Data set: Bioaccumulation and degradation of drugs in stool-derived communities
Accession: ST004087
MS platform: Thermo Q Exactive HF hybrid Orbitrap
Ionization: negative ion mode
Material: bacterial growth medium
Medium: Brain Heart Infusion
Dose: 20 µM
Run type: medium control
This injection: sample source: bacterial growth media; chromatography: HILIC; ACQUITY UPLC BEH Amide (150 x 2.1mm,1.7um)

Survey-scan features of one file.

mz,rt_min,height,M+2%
268.102,2.74,1.4e5,-
526.252,2.74,1.4e5,-
543.279,2.75,1.4e6,-
308.125,2.75,8.4e5,-
317.098,2.75,8.1e5,-
371.121,2.75,6.4e5,-
374.119,2.75,4.6e5,-
296.102,2.75,4.5e5,-
410.106,2.75,4.0e5,-
417.199,2.75,3.6e5,-
478.191,2.75,3.4e5,-
160.061,2.75,3.1e5,-
476.215,2.75,2.9e5,-
440.189,2.75,2.9e5,-
216.099,2.75,2.9e5,-
241.131,2.75,2.8e5,-
352.064,2.75,2.7e5,-
422.070,2.75,2.7e5,-
386.059,2.75,2.6e5,-
213.088,2.75,2.3e5,-
323.121,2.75,2.2e5,-
355.163,2.75,2.0e5,-
314.136,2.75,1.9e5,-
252.018,2.75,1.9e5,-
289.104,2.75,1.8e5,-
360.051,2.75,1.6e5,-
262.087,2.75,1.6e5,-
405.200,2.75,1.5e5,-
457.158,2.75,1.3e5,-
560.258,2.76,5.7e5,-
357.251,2.76,3.7e5,-
361.172,2.76,2.9e5,-
541.263,2.76,2.3e5,-
351.141,2.76,2.2e5,-
551.221,2.76,2.0e5,-
261.099,2.76,1.9e5,-
210.088,2.76,1.1e6,-
685.319,2.76,8.2e5,-
341.109,2.76,5.7e5,-
197.012,2.76,3.6e5,-
377.086,2.76,3.0e5,-
455.102,2.76,2.8e5,-
507.157,2.76,2.6e5,-
632.204,2.76,2.5e5,-
657.322,2.76,2.3e5,-
324.120,2.76,2.0e5,-
404.105,2.76,2.0e5,-
420.235,2.76,1.9e5,-
343.235,2.76,1.9e5,-
488.237,2.76,1.8e5,-
355.235,2.76,1.6e5,-
209.066,2.77,1.5e6,-
746.357,2.77,5.7e5,-
444.210,2.77,3.4e5,-
583.201,2.77,3.4e5,-
325.017,2.77,3.2e5,-
506.274,2.77,3.1e5,-
716.348,2.77,2.4e5,-
307.115,2.77,2.3e5,-
473.153,2.77,2.3e5,-
194.996,2.77,2.0e5,-
264.073,2.77,1.9e5,-
506.155,2.77,1.8e5,-
357.105,2.77,1.4e5,-
555.352,2.77,1.3e5,-
284.137,2.78,1.1e6,-
166.034,2.78,4.9e5,-
430.194,2.78,4.7e5,-
270.121,2.78,4.3e5,-
251.079,2.78,3.7e5,-
224.077,2.78,2.4e5,-
645.311,2.78,2.0e5,-
366.216,2.78,1.8e5,-
521.211,2.78,1.5e5,-
379.085,2.78,1.3e5,-
224.023,2.78,1.3e6,-
428.215,2.78,6.7e5,-
572.116,2.78,5.1e5,-
500.237,2.78,3.8e5,-
691.236,2.78,2.7e5,-
146.938,2.78,1.9e5,-
421.246,2.78,1.7e5,-
381.154,2.78,1.6e5,-
220.082,2.78,1.5e5,-
229.083,2.79,1.5e6,-
318.131,2.79,1.1e6,-
387.189,2.79,1.0e6,-
338.184,2.79,5.6e5,-
320.173,2.79,5.0e5,-
263.071,2.79,4.4e5,-
343.163,2.79,2.3e5,-
444.174,2.79,1.9e5,-
339.086,2.79,1.9e5,-
354.073,2.79,1.9e5,-
75.525,2.79,1.4e5,-
517.214,2.80,1.4e6,-
188.104,2.80,6.1e5,-
180.981,2.80,6.1e5,-
407.168,2.80,6.0e5,-
369.044,2.80,3.9e5,-
406.183,2.80,3.8e5,-
134.046,2.80,3.5e5,-
513.233,2.80,3.3e5,-
284.099,2.80,3.1e5,-
353.183,2.80,3.0e5,-
264.109,2.80,2.5e5,-
303.120,2.80,2.3e5,-
101.071,2.80,2.3e5,-
327.168,2.80,2.2e5,-
272.125,2.80,1.8e5,-
379.136,2.80,1.6e5,-
432.210,2.80,1.4e5,-
373.173,2.81,1.5e6,-
74.024,2.81,1.4e6,-
253.131,2.81,1.2e6,-
290.136,2.81,1.0e6,-
429.199,2.81,7.6e5,-
72.008,2.81,7.4e5,-
431.179,2.81,7.1e5,-
275.125,2.81,4.6e5,-
447.210,2.81,4.5e5,-
216.051,2.81,4.5e5,-
549.088,2.81,4.3e5,-
287.136,2.81,4.2e5,-
180.077,2.81,3.0e5,-
210.008,2.81,2.8e5,-
105.031,2.81,2.8e5,-
303.083,2.81,2.4e5,-
300.120,2.81,2.0e5,-
571.274,2.81,1.8e5,-
435.236,2.81,1.7e5,-
237.061,2.81,1.7e5,-
273.121,2.81,1.6e5,-
330.131,2.81,1.6e5,-
238.987,2.81,1.0e6,-
403.149,2.81,8.8e5,-
246.109,2.81,7.3e5,-
546.735,2.81,5.9e5,-
586.285,2.81,5.7e5,-
604.248,2.81,5.3e5,-
295.094,2.81,3.9e5,-
325.053,2.81,3.8e5,-
317.147,2.81,3.7e5,-
445.194,2.81,3.7e5,-
335.146,2.81,3.3e5,-
494.200,2.81,2.4e5,-
306.083,2.81,2.4e5,-
211.001,2.81,2.2e5,-
546.242,2.81,2.1e5,-
361.125,2.81,1.7e5,-
452.179,2.81,1.3e5,-
195.992,2.82,1.0e6,-
146.036,2.82,9.7e5,-
205.035,2.82,7.1e5,-
629.309,2.82,6.4e5,-
279.018,2.82,6.1e5,-
399.054,2.82,5.3e5,-
365.157,2.82,5.3e5,-
193.035,2.82,5.1e5,-
268.050,2.82,4.1e5,-
502.215,2.82,4.0e5,-
129.019,2.82,4.0e5,-
393.994,2.82,4.0e5,-
88.987,2.82,3.9e5,-
132.042,2.82,3.7e5,-
95.024,2.82,3.5e5,-
405.071,2.82,3.3e5,-
71.013,2.82,2.8e5,-
658.306,2.82,2.7e5,-
261.073,2.82,2.6e5,-
364.119,2.82,2.5e5,-
573.254,2.82,2.2e5,-
231.062,2.82,2.1e5,-
257.078,2.82,2.1e5,-
328.152,2.82,2.1e5,-
344.147,2.82,1.5e5,-
518.247,2.82,1.5e5,-
148.061,2.82,1.4e5,-
146.054,2.83,1.3e6,-
183.970,2.83,8.8e5,-
315.081,2.83,7.3e5,-
293.099,2.83,7.2e5,-
244.023,2.83,6.2e5,-
374.169,2.83,6.0e5,-
383.115,2.83,5.8e5,-
201.981,2.83,5.4e5,-
146.542,2.83,5.2e5,-
182.996,2.83,4.9e5,-
345.050,2.83,4.4e5,-
286.974,2.83,4.0e5,-
676.307,2.83,3.4e5,-
94.994,2.83,3.2e5,-
297.086,2.83,2.9e5,-
419.131,2.83,2.9e5,-
387.061,2.83,2.9e5,-
261.109,2.83,2.1e5,-
351.141,2.83,1.5e5,-
417.163,2.83,1.2e6,-
389.168,2.83,7.5e5,-
205.976,2.83,6.4e5,-
253.014,2.83,5.8e5,-
345.142,2.83,5.7e5,-
258.110,2.83,5.5e5,-
443.080,2.83,5.3e5,-
163.024,2.83,5.1e5,-
145.550,2.83,5.0e5,-
602.195,2.83,4.6e5,-
289.068,2.83,3.7e5,-
260.039,2.83,3.0e5,-
189.004,2.83,2.8e5,-
262.057,2.83,2.7e5,-
391.184,2.83,2.5e5,-
365.120,2.83,2.3e5,-
299.136,2.83,2.3e5,-
357.226,2.83,2.2e5,-
416.179,2.83,2.1e5,-
333.093,2.83,2.0e5,-
390.152,2.83,1.9e5,-
273.073,2.83,1.9e5,-
96.969,2.84,1.4e6,-
174.088,2.84,1.3e6,-
280.104,2.84,1.1e6,-
393.152,2.84,9.4e5,-
343.210,2.84,7.6e5,-
456.211,2.84,7.1e5,-
202.083,2.84,6.9e5,-
337.125,2.84,4.3e5,-
459.137,2.84,2.3e5,-
116.034,2.84,2.2e5,-
387.153,2.84,1.8e5,-
308.099,2.85,8.0e5,-
324.168,2.85,2.7e5,-
574.213,2.85,2.3e5,-
490.216,2.85,1.8e5,-
523.325,2.86,1.2e6,-
559.200,2.86,8.4e5,-
276.120,2.86,6.7e5,-
293.049,2.86,5.5e5,-
561.216,2.86,3.3e5,-
215.032,2.86,3.2e5,-
190.035,2.86,2.6e5,-
423.152,2.86,2.1e5,-
315.204,2.86,1.0e6,-
511.098,2.86,9.3e5,-
171.006,2.86,6.4e5,-
537.168,2.86,5.8e5,-
701.274,2.86,4.9e5,-
329.220,2.86,4.6e5,-
513.123,2.86,4.1e5,-
504.232,2.86,3.8e5,-
385.173,2.86,3.3e5,-
674.263,2.86,3.2e5,-
601.212,2.86,2.8e5,-
415.184,2.86,2.4e5,-
343.235,2.86,2.3e5,-
150.970,2.86,2.3e5,-
618.238,2.86,2.2e5,-
367.136,2.86,1.9e5,-
160.061,2.86,1.7e5,-
319.115,2.86,1.7e5,-
159.077,2.86,1.4e5,-
532.226,2.86,1.3e5,-
545.184,2.87,1.5e6,-
377.086,2.87,1.5e6,33
341.109,2.87,1.3e6,-
547.227,2.87,1.2e6,-
729.232,2.87,6.6e5,-
459.045,2.87,5.8e5,-
431.104,2.87,5.6e5,-
598.285,2.87,5.0e5,-
415.231,2.87,4.3e5,-
96.778,2.87,4.1e5,-
166.965,2.87,3.9e5,-
401.168,2.87,3.6e5,-
475.131,2.87,3.3e5,-
96.780,2.87,3.3e5,-
600.299,2.87,3.2e5,-
592.211,2.87,2.7e5,-
521.173,2.87,2.5e5,-
311.038,2.87,2.5e5,-
622.221,2.87,2.4e5,-
499.180,2.87,2.4e5,-
245.014,2.87,2.1e5,-
358.174,2.87,1.9e5,-
254.034,2.87,1.8e5,-
688.174,2.87,1.6e5,-
382.075,2.87,1.5e5,-
265.087,2.87,1.4e5,-
558.216,2.88,9.7e5,-
354.179,2.88,7.6e5,-
722.302,2.88,5.6e5,-
419.179,2.88,5.4e5,-
414.200,2.88,4.8e5,-
373.192,2.88,4.7e5,-
167.997,2.88,4.0e5,-
373.221,2.88,2.6e5,-
396.189,2.88,2.2e5,-
532.189,2.88,1.9e5,-
320.146,2.88,1.8e5,-
557.259,2.88,1.7e5,-
291.120,2.88,1.3e5,-
433.194,2.88,1.3e6,-
304.115,2.88,7.5e5,-
276.139,2.88,3.6e5,-
122.072,2.88,3.0e5,-
382.174,2.88,2.4e5,-
416.251,2.88,2.2e5,-
166.062,2.88,2.1e5,-
412.257,2.88,1.9e5,-
395.131,2.88,1.8e5,-
665.147,2.88,1.7e5,-
345.214,2.89,8.4e5,-
228.064,2.89,8.3e5,-
473.091,2.89,7.7e5,-
178.072,2.89,6.5e5,-
544.226,2.89,5.6e5,-
329.147,2.89,5.0e5,-
460.205,2.89,4.8e5,-
250.093,2.89,4.5e5,-
343.162,2.89,4.0e5,-
348.142,2.89,3.2e5,-
168.043,2.89,2.8e5,-
587.268,2.89,2.7e5,-
220.082,2.89,2.7e5,-
447.174,2.89,2.6e5,-
422.178,2.89,2.6e5,-
375.152,2.89,2.6e5,-
547.289,2.89,2.4e5,-
400.232,2.89,2.3e5,-
487.216,2.89,2.2e5,-
273.121,2.89,1.8e5,-
229.083,2.89,1.7e5,-
453.211,2.89,1.7e5,-
381.189,2.89,1.6e5,-
263.071,2.89,1.5e5,-
161.056,2.90,1.1e6,-
253.131,2.90,9.9e5,-
78.958,2.90,8.9e5,-
246.109,2.90,8.5e5,-
185.056,2.90,4.7e5,-
677.338,2.90,3.9e5,-
202.108,2.90,2.7e5,-
329.194,2.90,2.1e5,-
253.056,2.90,1.8e5,-
115.003,2.90,1.2e6,-
114.019,2.90,5.7e5,-
173.009,2.90,4.2e5,-
257.126,2.90,4.1e5,-
133.027,2.90,3.8e5,-
405.071,2.90,3.6e5,-
371.157,2.90,3.4e5,-
236.023,2.90,3.3e5,-
537.063,2.90,2.7e5,-
301.044,2.90,2.5e5,-
198.991,2.90,2.4e5,-
218.030,2.90,2.3e5,-
543.243,2.90,2.2e5,-
85.028,2.90,2.0e5,-
617.244,2.90,1.7e5,-
308.162,2.91,5.2e5,-
189.051,2.91,4.6e5,-
373.065,2.91,3.7e5,-
257.114,2.91,3.5e5,-
310.152,2.91,2.2e5,-
131.604,2.91,1.8e5,-
124.040,2.91,1.6e5,-
443.191,2.91,1.4e5,-
483.294,2.92,1.0e6,-
196.950,2.92,1.0e6,-
202.083,2.92,6.8e5,-
342.143,2.92,4.7e5,-
264.147,2.92,4.6e5,-
294.928,2.92,4.5e5,-
559.238,2.92,4.0e5,-
401.108,2.92,3.7e5,-
197.895,2.92,3.7e5,-
581.271,2.92,3.3e5,-
331.055,2.92,2.8e5,-
178.940,2.92,2.5e5,-
272.089,2.92,2.2e5,-
262.105,2.92,2.1e5,-
358.066,2.92,2.0e5,-
96.701,2.92,2.0e5,-
355.103,2.92,1.8e5,-
406.139,2.92,1.6e5,-
116.982,2.92,1.5e5,-
314.905,2.92,1.4e5,-
322.045,2.92,1.3e6,-
142.974,2.92,1.2e6,-
303.131,2.92,7.4e5,-
210.962,2.92,4.3e5,-
158.925,2.92,4.2e5,-
301.188,2.92,3.9e5,-
420.022,2.92,3.8e5,-
204.015,2.92,3.8e5,-
112.936,2.92,3.4e5,-
216.928,2.92,3.1e5,-
376.137,2.92,3.0e5,-
251.115,2.92,2.5e5,-
178.884,2.92,2.5e5,-
